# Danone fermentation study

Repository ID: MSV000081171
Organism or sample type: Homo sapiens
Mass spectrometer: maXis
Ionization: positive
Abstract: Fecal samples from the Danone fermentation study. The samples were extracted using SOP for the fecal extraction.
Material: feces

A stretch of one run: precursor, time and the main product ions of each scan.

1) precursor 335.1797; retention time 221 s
Dominant [> 20 %]	335.1821
Intermediate [5–20 %]	149.0623, 150.0635, 185.0522, 333.1074, 333.1825
Minor [≤ 5 %]	105.0329, 142.8815, 151.0656, 172.0458, 203.0663, 232.0769, 314.2347, 325.0666

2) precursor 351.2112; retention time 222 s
Dominant [> 20 %]	351.2128
Intermediate [5–20 %]	349.1990
Minor [≤ 5 %]	97.1020, 121.0670, 140.9637, 154.0821, 233.0814, 252.1628, 288.0075, 291.1554, 299.8194, 332.1078, 333.2037, 349.1520

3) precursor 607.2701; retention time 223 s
Dominant [> 20 %]	145.0501, 180.1022, 181.1049, 247.0791, 301.1594, 303.1708, 304.1749, 337.1017, 373.1705, 391.1916
Intermediate [5–20 %]	103.0366, 297.1291, 307.0963, 483.2232

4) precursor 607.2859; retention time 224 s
Dominant [> 20 %]	145.0488, 180.1008, 301.1540, 303.1711, 337.1045
Intermediate [5–20 %]	146.0611, 157.0678, 196.1073, 197.0379, 267.1564, 349.1685, 365.1474, 422.0921, 525.3253

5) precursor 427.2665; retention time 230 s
Dominant [> 20 %]	233.0772, 425.2482, 427.2657
Intermediate [5–20 %]	125.0958, 151.0424, 215.0262, 223.1995, 241.0298, 263.1641, 319.1977, 371.2173, 409.2879, 425.2205, 425.2981

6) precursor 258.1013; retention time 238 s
Dominant [> 20 %]	105.0346, 163.0747, 179.0009, 197.0114, 197.0807, 206.0902, 215.0221, 258.1010
Intermediate [5–20 %]	117.0889, 118.0949, 160.9914, 164.0783, 198.0157, 233.0318

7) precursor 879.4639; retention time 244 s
Dominant [> 20 %]	631.3106, 879.4680
Intermediate [5–20 %]	266.0593, 434.2112, 448.2269, 475.1286, 506.2217, 507.2354, 508.2353, 509.2400, 632.3150, 633.3231, 756.3800, 877.8458

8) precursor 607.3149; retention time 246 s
Dominant [> 20 %]	148.0767, 166.0854, 180.1019, 301.1526, 302.1602, 303.1291, 303.1703, 305.1483, 365.1335, 366.1435, 605.3026, 607.3187
Intermediate [5–20 %]	167.0970, 287.1356

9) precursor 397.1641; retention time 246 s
Dominant [> 20 %]	175.0375, 245.1154, 337.1016, 395.2408, 397.1600
Intermediate [5–20 %]	123.0437, 151.0414, 163.0394, 165.0539, 246.1197, 327.0858, 378.2758, 395.1918, 395.2750

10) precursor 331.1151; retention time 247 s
Dominant [> 20 %]	149.0595, 331.1185
Intermediate [5–20 %]	97.0635, 125.0717, 135.1236, 137.8833, 150.0647, 175.1112, 182.0449, 207.9153, 275.1661, 277.1112, 302.1606, 311.1899

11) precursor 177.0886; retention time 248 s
Dominant [> 20 %]	177.0862
Intermediate [5–20 %]	105.0328, 165.0972, 172.9484

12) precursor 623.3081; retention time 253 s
Dominant [> 20 %]	468.2121, 623.3099
Intermediate [5–20 %]	296.1316, 299.1386, 301.1620, 337.1049, 408.1957, 414.1764, 469.2113, 498.2226, 500.2446, 587.2802, 605.2955, 621.4191

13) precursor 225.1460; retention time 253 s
Dominant [> 20 %]	225.1473
Intermediate [5–20 %]	115.9963, 118.9182, 125.0695, 125.0957, 127.1075, 129.0716, 137.0953, 137.1331, 151.0999, 171.9979, 179.1234, 181.0713, 207.1334

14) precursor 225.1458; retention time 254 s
Dominant [> 20 %]	225.1483
Intermediate [5–20 %]	167.1085, 202.0956
Minor [≤ 5 %]	99.0790, 121.0992, 126.1238, 128.9832, 129.0546, 142.0479, 145.0492, 171.1006, 175.0878, 180.0152, 184.9865

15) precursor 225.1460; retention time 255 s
Dominant [> 20 %]	225.1448
Intermediate [5–20 %]	115.9697, 129.0691, 149.0572, 156.0642, 166.0896, 167.1399, 193.0945, 202.1071, 203.1199, 207.0984, 211.1107, 219.0803, 222.1092

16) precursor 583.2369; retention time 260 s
Dominant [> 20 %]	523.2158, 581.3619, 583.2403
Intermediate [5–20 %]	199.2503, 201.1264, 217.0517, 332.1068, 338.1077, 368.0595, 401.1991, 401.2694, 463.1927, 524.2342, 580.3439

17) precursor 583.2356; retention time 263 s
Dominant [> 20 %]	202.1311, 524.2097, 581.3522, 583.2399
Intermediate [5–20 %]	97.1015, 117.0721, 143.0868, 300.1183, 343.1490, 439.1936, 463.1947, 463.2597, 523.2075, 580.3470

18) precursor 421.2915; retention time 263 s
Dominant [> 20 %]	419.2421, 421.2924
Intermediate [5–20 %]	153.1337, 215.0269, 220.1320, 227.0719, 239.1386, 313.0927, 316.1931, 341.6547, 396.1635, 403.2811, 419.1778, 419.2772

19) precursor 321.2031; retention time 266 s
Dominant [> 20 %]	319.1846, 321.2050
Intermediate [5–20 %]	81.0676, 136.0782, 151.0759, 164.0723, 164.9259, 172.1098, 177.1675, 190.1293, 197.0105, 204.9106, 211.0724, 228.1231

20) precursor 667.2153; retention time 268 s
Dominant [> 20 %]	337.1031, 353.1003
Intermediate [5–20 %]	338.1058, 354.1064
Minor [≤ 5 %]	207.1503, 209.0764, 335.2169, 337.0410, 349.1409, 351.1715, 445.0202, 460.2509, 490.2156, 505.1153

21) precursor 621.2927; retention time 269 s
Dominant [> 20 %]	301.1569, 621.2927
Intermediate [5–20 %]	269.1560, 273.1295, 290.1664, 302.1585, 315.1287, 322.1583, 406.1838, 429.1833, 466.2021, 512.2392, 543.2558, 603.2889

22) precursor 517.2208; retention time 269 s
Dominant [> 20 %]	142.9389, 517.2157
Intermediate [5–20 %]	143.0192, 160.9489, 233.0781, 259.1026, 321.2018, 337.1212, 340.2473, 381.1718, 397.2742, 418.2402, 479.3047, 514.3596

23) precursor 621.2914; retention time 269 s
Dominant [> 20 %]	621.2900
Intermediate [5–20 %]	289.1567, 301.1537, 302.1619, 321.1556, 337.1047, 422.2111, 429.1871, 466.1964, 467.2009, 587.2832, 603.2749, 604.2932, 619.3374

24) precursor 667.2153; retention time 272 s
Dominant [> 20 %]	335.2232, 337.1025, 338.1080, 353.1017, 354.1037
Intermediate [5–20 %]	353.0194, 353.0557, 549.2173, 609.2470
Minor [≤ 5 %]	129.0564, 227.1397, 249.1264, 336.0391, 336.2212

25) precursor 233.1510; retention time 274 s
Dominant [> 20 %]	233.1516
Intermediate [5–20 %]	99.0801, 135.1100, 162.1117, 184.0757, 197.0130, 209.0687, 209.9495, 215.0228, 218.0705, 220.0466
Minor [≤ 5 %]	134.0821, 197.0361, 210.9554

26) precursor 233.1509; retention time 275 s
Dominant [> 20 %]	233.1498
Intermediate [5–20 %]	231.2504
Minor [≤ 5 %]	93.0700, 106.0360, 124.0726, 127.0024, 137.0211, 151.0944, 160.0746, 174.0280, 197.0170, 204.1026, 211.0484, 219.0712

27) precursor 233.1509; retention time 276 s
Dominant [> 20 %]	233.1527
Intermediate [5–20 %]	95.0895, 106.0403, 215.0217, 220.1240, 221.0785
Minor [≤ 5 %]	98.9873, 104.9889, 111.0215, 168.9275, 190.0753, 201.9269, 218.0791, 226.9629

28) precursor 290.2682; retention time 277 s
Dominant [> 20 %]	242.2498, 290.2665
Intermediate [5–20 %]	82.0253, 93.0717, 109.0267, 116.1076, 123.0263, 133.0997, 135.1218, 148.1140, 167.1267, 180.0488, 182.1232, 191.1453

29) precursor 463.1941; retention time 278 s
Dominant [> 20 %]	463.1934
Intermediate [5–20 %]	291.1720, 347.1132, 461.2853
Minor [≤ 5 %]	232.0775, 233.0808, 251.1709, 282.2409, 299.1775, 400.8160, 419.0252, 461.2111, 461.2460, 461.3524

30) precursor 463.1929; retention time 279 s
Dominant [> 20 %]	463.1946
Intermediate [5–20 %]	125.8350, 147.0834, 158.0870, 209.0292, 240.0720, 259.1187, 283.1824, 315.2296, 347.1118, 393.1392, 445.3091, 460.3167, 461.2993

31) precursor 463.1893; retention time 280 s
Dominant [> 20 %]	463.1903
Intermediate [5–20 %]	150.0677, 179.0072, 223.0869, 261.1091, 281.2686, 321.1729, 323.1545, 333.2062, 347.1063, 365.1696, 460.2386, 461.2721, 461.3283

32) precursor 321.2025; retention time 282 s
Dominant [> 20 %]	321.2021
Intermediate [5–20 %]	109.0644, 127.0728, 133.1045, 137.0600, 147.1210, 265.0901, 279.1987, 315.0011, 319.1848, 319.2154
Minor [≤ 5 %]	123.0735, 149.0255, 151.0752

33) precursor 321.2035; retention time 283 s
Dominant [> 20 %]	319.1900, 319.2227, 321.2042
Intermediate [5–20 %]	109.0650, 121.1059, 123.0716, 148.0733, 178.1127, 193.9327, 221.0828, 221.1609, 237.1681, 316.9964, 319.0826

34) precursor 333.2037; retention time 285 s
Dominant [> 20 %]	149.0592, 333.2032
Intermediate [5–20 %]	127.0763, 137.0587, 150.0638, 155.0412, 163.0373, 202.1027, 237.0680, 243.1285, 321.1245, 324.9286, 331.1149, 331.1864

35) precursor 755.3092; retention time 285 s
Dominant [> 20 %]	755.3152
Intermediate [5–20 %]	155.0852, 203.1475, 253.1562, 284.1761, 313.1803, 337.1075, 365.1393, 455.1985, 479.0454, 492.8558, 635.2680, 659.2825, 695.2946

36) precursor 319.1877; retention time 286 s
Dominant [> 20 %]	319.1895
Intermediate [5–20 %]	150.0259, 308.1361, 317.1375, 317.1755
Minor [≤ 5 %]	127.0201, 149.0486, 175.1416, 193.1205, 203.1642, 235.0887, 240.1467, 282.1508, 310.1545

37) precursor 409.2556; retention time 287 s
Dominant [> 20 %]	409.2572
Minor [≤ 5 %]	115.1084, 117.0368, 131.0959, 140.0658, 192.8820, 207.0889, 234.8922, 258.0379, 296.1859, 371.1231, 405.1374, 407.2359, 407.3363

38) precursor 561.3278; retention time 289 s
Dominant [> 20 %]	84.0881, 120.9834, 142.9243, 154.1602, 318.1287, 344.1955, 352.2196, 373.2256, 385.2045, 387.2496, 534.5951, 546.1335, 558.3199, 559.3386

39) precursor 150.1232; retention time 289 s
Dominant [> 20 %]	105.0332, 135.1046
Intermediate [5–20 %]	95.0485, 96.1350, 108.0453, 134.0957, 135.0844

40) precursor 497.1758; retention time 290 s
Dominant [> 20 %]	497.1816
Intermediate [5–20 %]	123.1230, 142.9363, 179.1142, 191.1446, 304.0883, 316.3374, 321.2370, 381.1068, 391.1065, 466.1950, 472.1667, 494.2592, 495.0052

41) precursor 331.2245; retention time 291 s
Dominant [> 20 %]	149.0596, 217.1229
Intermediate [5–20 %]	101.0694, 105.0336, 133.1024, 145.8410, 150.0638, 275.1975, 295.2251, 329.1502, 329.1838, 331.2273
Minor [≤ 5 %]	277.2147, 301.1697

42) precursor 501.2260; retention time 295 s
Dominant [> 20 %]	142.9378, 498.1856
Intermediate [5–20 %]	160.9514, 237.1713, 265.1417, 293.2248, 314.8051, 413.2653, 463.3553, 499.1813, 499.3036, 501.2324
Minor [≤ 5 %]	293.1987, 382.0833

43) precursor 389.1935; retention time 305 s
Dominant [> 20 %]	389.1932
Intermediate [5–20 %]	123.0789, 126.0194, 183.0556, 199.1480, 211.1463, 233.0766, 331.2035, 353.2524, 355.2662, 371.2620, 372.2621, 387.2101, 387.2343

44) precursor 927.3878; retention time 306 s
Dominant [> 20 %]	867.3643, 923.0132, 924.0135, 927.3878
Intermediate [5–20 %]	197.1301, 305.1850, 365.2075, 627.2750, 807.3453
Minor [≤ 5 %]	183.1142, 485.2610, 747.3148, 808.3611, 868.3598

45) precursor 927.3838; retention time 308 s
Dominant [> 20 %]	807.3391, 923.0157, 927.3832
Intermediate [5–20 %]	181.1022, 193.0994, 247.9283, 305.1867, 507.2448, 567.2493, 627.2889, 747.3279, 867.3644, 868.3798, 924.0075

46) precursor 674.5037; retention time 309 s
Dominant [> 20 %]	337.1048, 365.1316, 674.5131
Intermediate [5–20 %]	149.0601, 175.1315, 197.1349, 211.0643, 233.1791, 321.1475, 338.1193, 365.0718, 382.1384, 441.1636, 614.0303

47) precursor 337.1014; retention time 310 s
Dominant [> 20 %]	335.2206, 337.1031
Minor [≤ 5 %]	195.0956, 219.1683, 277.2203

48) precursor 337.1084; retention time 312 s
Dominant [> 20 %]	335.2206, 337.1043

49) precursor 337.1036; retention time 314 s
Dominant [> 20 %]	337.1040
Intermediate [5–20 %]	335.2179

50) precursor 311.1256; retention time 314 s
Dominant [> 20 %]	142.9378, 149.0599, 155.1034, 195.1356, 293.2111, 311.1253
Intermediate [5–20 %]	91.0522, 119.0812, 139.1155, 177.1238, 180.0973, 265.1743, 277.2181, 309.1198

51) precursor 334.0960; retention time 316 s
Dominant [> 20 %]	149.0594
Intermediate [5–20 %]	105.0334, 150.0629, 334.0972
Minor [≤ 5 %]	215.0217

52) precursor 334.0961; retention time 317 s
Dominant [> 20 %]	149.0595
Intermediate [5–20 %]	105.0334, 150.0626, 334.0966
Minor [≤ 5 %]	197.0128, 215.0218

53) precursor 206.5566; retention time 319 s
Dominant [> 20 %]	95.0478, 105.0348, 195.0495, 197.0138, 204.0538
Intermediate [5–20 %]	106.0378, 132.0655, 144.0072, 147.9831, 149.0950, 150.9843, 178.9989, 186.1235, 195.0089

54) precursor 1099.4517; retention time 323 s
Dominant [> 20 %]	1099.4545
Intermediate [5–20 %]	141.0699, 193.0996, 206.1113, 337.0966, 338.1080, 392.8279, 619.2825, 799.3378, 919.4018, 920.4009, 979.4222, 980.4324, 1039.4175

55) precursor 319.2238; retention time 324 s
Dominant [> 20 %]	149.0575, 319.2208
Intermediate [5–20 %]	97.0991, 106.0834, 107.0413, 150.0567, 151.0518, 193.1549, 218.1912, 232.9200, 251.1559, 299.2628, 300.1854, 302.2081

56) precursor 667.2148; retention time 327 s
Dominant [> 20 %]	337.1060
Intermediate [5–20 %]	233.0773, 337.0623, 338.1118, 339.2522, 353.0982, 373.2270
Minor [≤ 5 %]	339.1134, 351.2072, 352.2276, 355.2178, 391.2069, 391.2350, 441.2730

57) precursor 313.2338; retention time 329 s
Dominant [> 20 %]	149.0595, 293.2112, 313.2342
Intermediate [5–20 %]	105.0356, 150.0628, 294.2187
Minor [≤ 5 %]	97.0989, 99.0773, 109.1017, 119.0835, 185.1295, 275.2046, 276.2074, 295.2124

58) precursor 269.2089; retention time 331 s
Dominant [> 20 %]	269.2076
Intermediate [5–20 %]	178.8330, 193.0783, 203.1772, 247.0722, 250.2255, 251.2007, 265.0625
Minor [≤ 5 %]	123.0811, 157.1006, 243.0951, 249.0623

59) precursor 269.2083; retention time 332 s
Dominant [> 20 %]	269.2086
Intermediate [5–20 %]	83.0856, 134.0916, 141.0879, 151.1522, 159.1212, 175.1476, 205.0146, 209.0578, 215.0223, 216.1463, 226.2505, 229.1189, 246.1410

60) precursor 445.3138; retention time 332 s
Dominant [> 20 %]	445.3136
Minor [≤ 5 %]	168.1067, 169.0522, 206.1709, 254.0101, 337.1104, 364.2610, 377.1765, 378.8462, 379.1277, 391.2443, 429.3124, 433.7079, 443.2818

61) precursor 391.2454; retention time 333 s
Dominant [> 20 %]	391.2419
Intermediate [5–20 %]	273.1375, 389.2640
Minor [≤ 5 %]	149.0895, 167.1119, 181.0456, 197.0088, 199.0110, 207.0971, 225.0820, 264.1238, 290.9738, 333.1849, 344.2285

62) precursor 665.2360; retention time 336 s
Dominant [> 20 %]	337.1033, 351.1205, 352.1243
Intermediate [5–20 %]	338.1094
Minor [≤ 5 %]	339.1090, 353.1271, 663.4194

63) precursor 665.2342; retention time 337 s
Dominant [> 20 %]	337.1045, 351.1197, 352.1242
Intermediate [5–20 %]	338.1069, 391.2415, 661.6285, 663.4109, 663.6002
Minor [≤ 5 %]	220.1670, 232.1332, 334.2221, 335.3633, 614.1346, 662.3073

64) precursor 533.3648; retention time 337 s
Dominant [> 20 %]	533.3684
Intermediate [5–20 %]	531.3642
Minor [≤ 5 %]	80.9497, 166.0329, 173.9996, 177.1122, 245.8204, 289.1418, 382.2749, 383.8607, 394.3018, 395.1932, 415.2782, 455.3401

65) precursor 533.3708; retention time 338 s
Dominant [> 20 %]	533.3670
Intermediate [5–20 %]	531.3621
Minor [≤ 5 %]	139.0177, 149.0615, 218.1359, 223.1285, 277.1752, 307.1123, 352.2553, 353.1528, 473.3337, 488.1893, 530.3527, 531.2923

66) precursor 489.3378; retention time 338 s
Dominant [> 20 %]	489.3396
Intermediate [5–20 %]	487.3358
Minor [≤ 5 %]	111.0831, 122.0947, 135.9700, 199.1272, 207.1445, 232.0863, 289.7372, 387.1806, 442.2027, 453.3117, 471.2783, 487.2950

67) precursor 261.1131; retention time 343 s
Dominant [> 20 %]	86.9760, 100.0866, 144.0768, 203.1856, 217.1585

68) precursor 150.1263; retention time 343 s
Dominant [> 20 %]	150.1274
Intermediate [5–20 %]	135.1034
Minor [≤ 5 %]	105.0186, 105.0341, 134.0466, 134.0978, 136.1066

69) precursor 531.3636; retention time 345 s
Dominant [> 20 %]	529.3480, 531.3641
Intermediate [5–20 %]	249.1409, 261.1060, 290.1991, 353.1933, 368.1415, 415.2880, 427.2853, 473.3221, 474.3325, 529.2668
Minor [≤ 5 %]	125.0576, 413.2595

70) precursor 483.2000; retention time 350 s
Dominant [> 20 %]	483.1995
Intermediate [5–20 %]	140.0690, 142.9490, 313.2654, 365.1421, 438.2787, 481.2172, 481.3301
Minor [≤ 5 %]	99.0419, 155.1074, 233.0772, 339.2855, 448.1967, 462.2863

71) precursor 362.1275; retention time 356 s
Dominant [> 20 %]	105.0334, 163.0750
Intermediate [5–20 %]	164.0783, 362.1275
Minor [≤ 5 %]	106.0376, 301.1085

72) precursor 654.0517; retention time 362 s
Dominant [> 20 %]	133.0849, 652.3978, 654.0521
Intermediate [5–20 %]	89.0591, 121.0656, 177.1120, 254.1508, 314.8592, 337.1053, 365.1384, 407.2011, 451.2300, 495.2437, 652.0542

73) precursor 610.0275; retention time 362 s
Dominant [> 20 %]	610.0283
Intermediate [5–20 %]	85.1005, 89.0574, 121.0665, 133.0858, 144.0760, 210.1142, 291.2298, 365.1351, 405.9119, 508.2816, 602.6995, 603.0298, 608.3792

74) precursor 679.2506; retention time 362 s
Dominant [> 20 %]	337.1049, 365.1348, 366.1386
Intermediate [5–20 %]	338.1050
Minor [≤ 5 %]	89.0601, 133.0850, 177.1157, 188.1051, 337.2068, 367.1435, 654.0546, 654.3822, 654.7235

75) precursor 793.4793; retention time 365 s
Dominant [> 20 %]	790.9978, 791.5016, 793.4767
Intermediate [5–20 %]	133.0856
Minor [≤ 5 %]	89.0599, 177.1143, 243.1510, 247.2077, 291.2259, 451.2295, 683.3878, 750.4276, 750.9158, 782.4786

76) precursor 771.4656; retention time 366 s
Dominant [> 20 %]	768.9852, 769.4885, 771.4631
Minor [≤ 5 %]	87.0439, 89.0607, 133.0867, 177.1121, 199.1271, 221.1389, 243.1504, 247.2042, 291.2331, 728.4158, 760.9718

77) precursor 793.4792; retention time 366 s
Dominant [> 20 %]	790.9998, 793.4769
Intermediate [5–20 %]	89.0605, 133.0856, 791.5006
Minor [≤ 5 %]	144.0770, 165.0908, 177.1113, 247.2056, 291.2324, 451.2334, 551.3068, 750.4182, 750.9221

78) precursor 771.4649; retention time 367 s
Dominant [> 20 %]	768.9864, 769.4871, 771.4640
Intermediate [5–20 %]	89.0598
Minor [≤ 5 %]	133.0869, 144.0775, 177.1107, 247.2055, 291.2330, 399.2898, 407.2014, 551.3079, 728.4169, 760.4724

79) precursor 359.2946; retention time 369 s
Dominant [> 20 %]	121.1018, 135.1165, 149.1331, 195.1351, 359.2968
Intermediate [5–20 %]	81.0696, 83.0853, 109.1015, 163.0753, 163.1475, 209.1551, 223.1721, 249.1866, 323.2726

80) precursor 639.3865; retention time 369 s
Dominant [> 20 %]	636.9067, 639.3845
Intermediate [5–20 %]	637.4120
Minor [≤ 5 %]	89.0605, 121.0643, 133.0851, 177.1104, 199.1241, 221.1380, 247.2070, 291.2338, 451.2324, 628.3974, 628.8954

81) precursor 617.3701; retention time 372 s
Dominant [> 20 %]	617.3706
Intermediate [5–20 %]	89.0608, 133.0863, 614.8920, 615.3965
Minor [≤ 5 %]	144.0786, 165.0909, 177.1128, 221.1379, 247.2046, 337.1056, 606.3751, 614.3614, 615.0295

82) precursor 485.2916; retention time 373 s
Dominant [> 20 %]	485.2908
Intermediate [5–20 %]	89.0595, 133.0840
Minor [≤ 5 %]	85.0983, 127.1502, 177.1133, 209.1228, 247.2073, 265.1657, 291.2258, 411.2270, 411.7349, 482.7832, 483.3116

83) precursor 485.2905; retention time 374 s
Dominant [> 20 %]	485.2910
Minor [≤ 5 %]	127.1505, 133.0862, 165.0919, 166.0900, 177.1116, 178.1156, 210.1177, 276.1617, 291.2288, 474.3047, 482.8206, 483.2511, 483.3123

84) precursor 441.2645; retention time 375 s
Dominant [> 20 %]	441.2653
Minor [≤ 5 %]	127.1495, 133.0834, 141.0513, 142.9493, 177.1168, 233.1681, 311.1625, 317.1919, 319.2314, 367.6578, 405.3016, 407.3257, 439.2603

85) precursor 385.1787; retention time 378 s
Dominant [> 20 %]	385.1782
Minor [≤ 5 %]	134.9697, 161.0992, 180.9312, 191.1299, 231.1526, 273.0742, 318.2034, 318.9281, 323.2501, 329.1768, 331.3040, 360.2280, 369.3153

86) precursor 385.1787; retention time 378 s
Dominant [> 20 %]	385.1786
Minor [≤ 5 %]	89.0595, 161.1320, 177.1094, 243.1531, 245.0577, 263.2472, 296.1561, 341.2052, 359.1902, 359.2186, 360.2283, 383.1818, 383.2743

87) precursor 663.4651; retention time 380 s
Dominant [> 20 %]	663.4656
Intermediate [5–20 %]	184.0724, 323.2543, 661.3997, 661.4510
Minor [≤ 5 %]	121.0612, 133.0876, 324.2576, 337.1081, 345.2410, 365.1358, 660.5194, 661.3434, 661.9010

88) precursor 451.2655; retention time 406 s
Dominant [> 20 %]	451.2684
Intermediate [5–20 %]	395.2089, 435.3369
Minor [≤ 5 %]	81.8796, 89.0587, 93.0696, 107.0842, 136.1206, 159.1195, 189.1115, 207.1797, 237.2238, 278.2122, 449.2415

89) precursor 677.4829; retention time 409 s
Dominant [> 20 %]	677.4807
Intermediate [5–20 %]	337.1050, 365.1376
Minor [≤ 5 %]	325.1287, 338.1154, 355.2865, 366.1386, 387.0147, 482.7889, 533.2400, 605.2526, 675.3829, 675.4333, 675.4727

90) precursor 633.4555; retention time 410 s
Dominant [> 20 %]	633.4536
Intermediate [5–20 %]	630.2399
Minor [≤ 5 %]	135.1219, 164.9259, 263.1189, 311.2584, 312.2515, 337.1057, 575.3993, 611.4082, 630.4156, 630.4923, 631.2285, 631.4301

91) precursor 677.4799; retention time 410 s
Dominant [> 20 %]	677.4793
Intermediate [5–20 %]	337.1023, 355.2786, 365.1390
Minor [≤ 5 %]	146.0936, 347.1879, 366.1130, 366.1440, 497.2692, 611.2072, 674.5266, 675.4212, 675.4633, 675.9158
